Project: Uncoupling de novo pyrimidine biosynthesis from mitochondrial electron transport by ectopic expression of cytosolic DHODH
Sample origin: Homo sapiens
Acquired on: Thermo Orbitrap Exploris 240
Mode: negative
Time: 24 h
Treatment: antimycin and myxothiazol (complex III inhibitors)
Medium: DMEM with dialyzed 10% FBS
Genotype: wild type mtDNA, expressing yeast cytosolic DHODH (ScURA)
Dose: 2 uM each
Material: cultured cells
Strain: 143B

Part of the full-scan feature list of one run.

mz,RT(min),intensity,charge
143.108,11.89,2.2e5,-
428.822,11.91,2.1e5,-
272.934,11.92,4.7e5,-
87.045,11.92,2.3e5,-
722.978,11.92,1.8e5,-
258.913,11.92,1.4e5,-
113.024,11.94,2.0e5,-
195.086,11.94,2.0e5,-
60.999,11.96,5.6e5,-
60.986,11.96,5.4e5,-
61.004,11.96,1.9e5,-
213.186,11.96,1.7e5,-
255.224,11.97,1.7e5,-
131.035,11.97,1.1e5,-
492.861,11.99,1.4e5,-
283.257,12.00,1.1e5,-
60.999,12.02,5.0e5,-
185.155,12.02,1.9e5,-
392.876,12.03,2.3e5,-
234.936,12.03,2.1e5,-
430.993,12.03,1.5e5,-
96.960,12.08,2.3e5,-
199.098,12.08,1.2e5,-
196.895,12.10,1.1e6,-
143.071,12.10,3.0e5,-
372.890,12.11,2.0e5,-
115.076,12.11,1.7e5,-
165.041,12.11,1.5e5,-
156.946,12.13,1.4e6,-
60.986,12.13,6.0e5,-
87.045,12.13,2.5e5,-
216.925,12.13,2.3e5,-
171.066,12.13,1.3e5,-
185.082,12.17,1.5e5,-
234.923,12.19,4.9e5,-
351.923,12.19,1.8e5,-
60.968,12.19,1.5e5,-
185.155,12.19,1.4e5,-
272.888,12.19,1.3e5,-
213.186,12.21,2.2e5,-
212.913,12.24,1.8e5,-
385.945,12.24,1.8e5,-
61.000,12.25,4.6e5,-
89.043,12.25,1.5e5,-
407.838,12.27,1.5e5,-
166.994,12.27,1.4e5,-
61.005,12.28,2.1e5,-
570.835,12.28,1.6e5,-
78.959,12.30,4.2e5,-
592.830,12.30,2.4e5,-
352.924,12.31,2.9e5,-
448.897,12.31,2.1e5,-
71.014,12.31,1.8e5,-
227.992,12.33,2.9e5,-
281.161,12.33,2.2e5,-
87.045,12.33,2.0e5,-
269.249,12.35,2.0e5,-
372.890,12.36,2.4e5,-
199.098,12.36,1.4e5,-
230.914,12.38,3.0e5,-
185.155,12.39,1.5e5,-
392.876,12.42,3.1e5,-
416.866,12.42,2.3e5,-
548.854,12.42,2.0e5,-
214.937,12.44,4.0e5,-
388.867,12.45,1.7e5,-
702.848,12.49,3.7e5,-
350.912,12.49,1.7e5,-
646.843,12.50,2.5e5,-
128.035,12.53,2.2e5,-
285.271,12.55,2.4e5,-
768.794,12.55,1.5e5,-
746.812,12.56,2.6e5,-
582.804,12.56,1.8e5,-
89.043,12.56,1.7e5,-
196.895,12.58,8.4e5,-
129.056,12.58,4.2e5,-
118.993,12.58,1.4e5,-
85.030,12.60,2.0e5,-
146.025,12.60,1.2e5,-
78.959,12.63,3.8e5,-
564.830,12.63,1.8e5,-
94.991,12.63,1.5e5,-
60.009,12.64,7.4e5,-
82.030,12.64,1.8e5,-
115.076,12.64,1.4e5,-
61.998,12.67,7.6e5,-
408.835,12.67,1.1e5,-
143.071,12.69,3.2e5,-
128.997,12.69,2.3e5,-
239.140,12.69,1.9e5,-
285.271,12.70,1.9e5,-
374.878,12.74,2.8e5,-
216.925,12.74,2.2e5,-
60.987,12.77,6.0e5,-
87.045,12.77,2.9e5,-
281.161,12.77,2.5e5,-
351.923,12.77,2.4e5,-
82.030,12.77,1.9e5,-
196.895,12.78,1.8e6,-
78.959,12.78,5.8e5,-
194.906,12.78,4.7e5,-
90.971,12.78,1.6e5,-
71.014,12.78,1.5e5,-
165.041,12.80,1.8e5,-
61.000,12.83,7.4e5,-
213.186,12.85,2.1e5,-
550.830,12.86,1.4e5,-
392.876,12.88,2.5e5,-
166.994,12.88,1.8e5,-
428.822,12.91,2.1e5,-
85.029,12.92,2.2e5,-
78.959,12.94,3.4e5,-
185.155,12.94,2.1e5,-
548.854,12.99,2.1e5,-
582.804,12.99,2.0e5,-
430.993,12.99,1.8e5,-
592.830,12.99,1.7e5,-
194.906,13.00,1.2e6,-
78.959,13.00,9.3e5,-
100.986,13.00,4.2e5,-
294.915,13.00,4.1e5,-
115.076,13.02,2.0e5,-
88.040,13.02,1.9e5,-
212.912,13.02,1.2e5,-
388.867,13.03,3.5e5,-
199.000,13.05,1.8e5,-
248.887,13.06,3.2e5,-
184.961,13.06,2.4e5,-
550.842,13.06,1.3e5,-
213.186,13.08,2.0e5,-
255.224,13.08,1.5e5,-
96.960,13.11,1.9e5,-
185.118,13.13,3.5e5,-
218.921,13.13,2.2e5,-
448.897,13.14,3.5e5,-
213.150,13.14,2.2e5,-
406.840,13.16,2.9e5,-
428.821,13.16,1.4e5,-
226.863,13.17,4.9e5,-
165.041,13.17,1.9e5,-
275.882,13.19,2.8e5,-
68.996,13.19,2.8e5,-
199.134,13.19,2.4e5,-
61.005,13.20,1.9e5,-
272.924,13.24,6.8e5,-
226.864,13.24,4.1e5,-
232.943,13.24,3.3e5,-
101.024,13.25,4.3e5,-
131.071,13.25,1.6e5,-
604.786,13.25,1.6e5,-
271.228,13.25,1.5e5,-
89.043,13.25,1.4e5,-
90.971,13.27,1.8e5,-
101.061,13.28,1.6e6,-
60.986,13.28,7.0e5,-
582.804,13.28,1.6e5,-
407.838,13.28,1.6e5,-
176.961,13.30,2.8e5,-
735.821,13.30,1.9e5,-
102.056,13.30,1.3e5,-
84.009,13.31,2.2e5,-
218.920,13.31,1.7e5,-
71.014,13.31,1.6e5,-
171.066,13.31,1.5e5,-
60.986,13.34,5.1e5,-
285.271,13.34,2.3e5,-
249.885,13.36,3.6e5,-
185.155,13.38,2.3e5,-
88.040,13.38,1.9e5,-
430.993,13.38,1.6e5,-
352.924,13.39,2.9e5,-
351.923,13.41,3.1e5,-
112.986,13.42,1.3e6,-
60.991,13.42,1.3e6,-
60.991,13.42,1.2e6,-
60.996,13.42,9.5e5,-
388.867,13.42,2.2e5,-
213.186,13.42,1.7e5,-
647.839,13.44,2.5e5,-
193.108,13.44,1.4e5,-
270.216,13.44,1.3e5,-
216.925,13.47,2.1e5,-
175.933,13.49,1.9e5,-
550.842,13.49,1.8e5,-
724.830,13.50,5.4e5,-
768.794,13.50,2.2e5,-
60.986,13.52,5.8e5,-
96.960,13.53,1.8e5,-
94.991,13.55,2.0e5,-
61.005,13.56,2.4e5,-
163.062,13.58,2.8e5,-
388.867,13.58,2.4e5,-
428.822,13.58,1.6e5,-
294.915,13.58,1.5e5,-
78.959,13.59,3.8e5,-
218.921,13.59,1.6e5,-
269.249,13.61,2.5e5,-
407.837,13.61,1.7e5,-
237.134,13.63,3.6e5,-
